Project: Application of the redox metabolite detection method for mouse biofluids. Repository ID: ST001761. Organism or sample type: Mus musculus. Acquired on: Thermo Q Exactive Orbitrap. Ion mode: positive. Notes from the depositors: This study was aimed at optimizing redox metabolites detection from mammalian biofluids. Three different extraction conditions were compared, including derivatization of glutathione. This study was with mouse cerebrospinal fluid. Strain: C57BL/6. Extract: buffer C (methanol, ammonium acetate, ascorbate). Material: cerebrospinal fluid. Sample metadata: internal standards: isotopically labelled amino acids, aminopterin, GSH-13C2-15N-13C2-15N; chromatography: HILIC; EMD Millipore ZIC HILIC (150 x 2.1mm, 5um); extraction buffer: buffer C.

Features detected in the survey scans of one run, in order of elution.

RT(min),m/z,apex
3.71,453.074,2.7e4
3.71,535.265,2.5e4
3.71,880.825,2.1e4
3.71,175.112,1.9e4
3.74,111.055,4.3e4
3.74,158.118,3.5e4
3.74,156.991,3.2e4
3.74,177.066,2.6e4
3.74,124.039,2.6e4
3.74,181.122,2.5e4
3.76,431.093,8.0e4
3.76,197.128,3.6e4
3.76,838.780,3.5e4
3.76,929.833,3.2e4
3.76,183.101,2.5e4
3.79,196.060,9.6e4
3.79,441.162,4.3e4
3.79,287.123,3.6e4
3.79,907.846,2.9e4
3.79,345.069,2.8e4
3.81,95.060,1.1e5
3.81,404.166,1.0e5
3.81,821.739,3.2e4
3.81,654.565,3.2e4
3.81,185.117,3.2e4
3.81,269.113,3.1e4
3.81,370.431,2.7e4
3.84,214.090,9.3e4
3.84,323.022,6.7e4
3.84,215.066,5.8e4
3.84,354.123,3.3e4
3.84,354.284,2.9e4
3.84,265.062,2.9e4
3.84,245.030,2.8e4
3.84,217.107,2.5e4
3.84,464.143,2.5e4
3.84,792.705,2.3e4
3.86,257.088,1.1e5
3.86,156.077,7.3e4
3.86,133.076,3.5e4
3.89,151.086,1.1e5
3.89,341.097,1.0e5
3.89,317.014,9.0e4
3.89,557.110,8.5e4
3.89,235.068,8.1e4
3.89,257.095,7.2e4
3.89,479.020,6.9e4
3.89,203.102,6.9e4
3.89,257.185,3.5e4
3.89,364.341,3.5e4
3.89,685.201,3.4e4
3.89,186.185,2.9e4
3.89,156.102,2.9e4
3.89,151.061,2.8e4
3.89,280.055,2.4e4
3.89,595.064,2.3e4
3.89,285.200,2.3e4
3.89,138.066,2.1e4
3.91,232.154,3.2e4
3.91,226.097,2.9e4
3.91,865.800,2.8e4
3.91,752.512,2.5e4
3.91,857.140,2.4e4
3.94,296.123,6.7e4
3.94,120.068,5.8e4
3.94,121.076,4.2e4
3.94,132.102,4.0e4
3.94,257.054,3.5e4
3.94,111.092,3.2e4
3.94,501.002,3.1e4
3.94,682.595,2.8e4
3.94,139.018,2.7e4
3.94,115.123,2.6e4
3.94,336.092,2.4e4
3.96,556.441,3.4e4
3.96,122.060,3.0e4
3.96,280.162,2.3e4
3.99,302.043,6.3e4
3.99,245.113,5.6e4
3.99,281.063,5.4e4
3.99,257.058,4.6e4
3.99,862.782,3.9e4
3.99,99.055,3.8e4
3.99,190.050,3.5e4
3.99,138.091,3.1e4
3.99,477.397,3.0e4
3.99,255.097,2.2e4
4.01,171.076,8.5e4
4.01,437.080,7.2e4
4.01,143.107,4.0e4
4.01,355.116,3.8e4
4.01,422.337,3.3e4
4.01,825.770,3.0e4
4.01,657.584,2.5e4
4.04,340.113,8.1e4
4.04,271.092,4.8e4
4.04,712.642,4.5e4
4.04,768.704,4.0e4
4.04,301.102,3.3e4
4.04,933.862,3.0e4
4.04,109.101,2.8e4
4.04,448.349,2.7e4
4.04,118.068,2.4e4
4.04,629.553,2.4e4
4.04,175.112,1.9e4
4.06,173.056,7.3e4
4.06,289.273,4.2e4
4.06,272.087,3.4e4
4.06,128.071,3.2e4
4.06,276.071,3.2e4
4.06,290.086,3.1e4
4.06,252.123,2.8e4
4.06,426.209,2.6e4
4.06,738.658,2.4e4
4.09,287.087,5.3e4
4.09,381.069,5.2e4
4.09,236.113,2.9e4
4.11,269.107,1.0e5
4.11,212.055,9.9e4
4.11,364.136,3.5e4
4.11,270.315,3.2e4
4.11,863.785,2.8e4
4.11,880.824,2.6e4
4.14,136.062,6.0e4
4.14,226.118,4.4e4
4.14,253.179,4.1e4
4.14,196.126,3.1e4
4.14,175.009,2.9e4
4.14,846.750,2.8e4
4.14,278.268,2.8e4
4.14,242.284,2.4e4
4.14,317.149,2.3e4
4.14,75.093,2.2e4
4.16,298.103,1.2e5
4.16,74.060,4.6e4
4.16,795.724,3.1e4
4.16,124.039,2.8e4
4.16,153.127,2.8e4
4.16,111.117,2.3e4
4.19,215.102,9.4e4
4.19,852.796,4.3e4
4.19,901.802,4.2e4
4.19,281.185,4.1e4
4.19,810.751,3.9e4
4.19,309.227,3.7e4
4.19,476.321,3.6e4
4.19,362.211,3.5e4
4.19,837.770,3.4e4
4.19,489.359,3.3e4
4.19,354.284,3.2e4
4.19,355.284,3.2e4
4.19,154.050,3.0e4
4.19,621.438,2.9e4
4.19,155.118,2.3e4
4.21,308.097,6.3e4
4.21,580.321,3.7e4
4.21,513.034,3.6e4
4.21,236.059,3.2e4
4.21,477.397,2.8e4
4.21,229.199,2.6e4
4.21,198.112,2.6e4
4.21,250.092,2.4e4
4.21,200.201,2.1e4
4.24,388.171,5.2e4
4.24,124.063,3.2e4
4.24,118.086,2.3e4
4.26,122.096,2.8e4
4.26,510.311,2.7e4
4.26,127.112,2.4e4
4.26,185.117,2.3e4
4.29,234.982,9.3e4
4.29,322.103,3.7e4
4.29,160.133,3.4e4
4.29,252.159,3.0e4
4.29,135.080,2.8e4
4.29,305.303,2.7e4
4.29,332.999,2.6e4
4.31,273.253,2.8e4
4.31,285.200,2.3e4
4.34,446.975,4.6e4
4.34,146.045,2.9e4
4.34,358.201,2.3e4
4.34,780.705,2.2e4
4.36,267.008,8.1e4
4.36,112.087,2.0e4
4.39,253.081,6.2e4
4.39,202.107,4.0e4
4.39,388.087,3.6e4
4.39,236.124,3.5e4
4.39,184.108,3.0e4
4.39,319.284,2.5e4
4.39,334.338,2.4e4
4.39,665.464,2.1e4
4.41,174.076,1.2e5
4.41,144.085,7.7e4
4.41,501.135,5.3e4
4.41,126.066,3.0e4
4.41,682.596,2.4e4
4.41,223.063,2.4e4
4.41,821.739,2.4e4
